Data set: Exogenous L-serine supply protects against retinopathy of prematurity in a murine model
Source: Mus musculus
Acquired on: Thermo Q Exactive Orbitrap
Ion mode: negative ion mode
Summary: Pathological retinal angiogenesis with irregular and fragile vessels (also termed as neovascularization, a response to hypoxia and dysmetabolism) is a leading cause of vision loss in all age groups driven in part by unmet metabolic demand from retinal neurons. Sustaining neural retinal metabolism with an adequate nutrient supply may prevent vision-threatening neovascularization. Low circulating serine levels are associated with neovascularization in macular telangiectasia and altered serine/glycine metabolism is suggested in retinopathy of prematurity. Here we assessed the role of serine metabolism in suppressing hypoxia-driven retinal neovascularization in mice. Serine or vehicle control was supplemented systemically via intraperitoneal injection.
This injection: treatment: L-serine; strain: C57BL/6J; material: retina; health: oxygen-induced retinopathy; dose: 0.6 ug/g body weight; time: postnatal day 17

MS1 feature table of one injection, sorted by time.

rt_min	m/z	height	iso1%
0.60	209.0566	1.7e4	-
0.60	185.0647	1.2e4	-
0.62	143.0811	1.7e4	-
0.62	109.0030	1.6e4	-
0.62	99.0550	1.6e4	-
0.62	284.1253	1.4e4	-
0.62	196.9706	1.3e4	-
0.62	256.9598	1.2e4	-
0.64	134.0583	6.6e4	-
0.64	147.0549	4.8e4	-
0.64	251.1038	3.8e4	-
0.64	219.0873	3.3e4	-
0.64	253.0831	2.8e4	-
0.64	144.0188	2.0e4	-
0.64	126.0658	2.0e4	-
0.64	311.2943	1.9e4	-
0.64	132.0292	1.6e4	-
0.64	227.0925	1.4e4	-
0.64	137.0260	1.4e4	-
0.64	211.0804	1.3e4	-
0.64	276.0989	1.2e4	-
0.67	117.0192	9.1e4	-
0.67	135.0297	8.9e4	-
0.67	203.0924	8.3e4	-
0.67	152.0450	6.5e4	-
0.67	98.0347	5.7e4	-
0.67	146.0457	5.4e4	-
0.67	149.0534	3.7e4	-
0.67	174.0406	3.3e4	-
0.67	181.0505	3.3e4	-
0.67	170.0708	3.2e4	-
0.67	179.0923	3.2e4	-
0.67	137.0535	3.0e4	-
0.67	119.0430	2.9e4	-
0.67	249.0881	2.7e4	-
0.67	93.0275	2.3e4	-
0.67	205.1080	2.2e4	-
0.67	278.1147	2.1e4	-
0.67	235.0724	2.0e4	-
0.67	254.1035	1.8e4	-
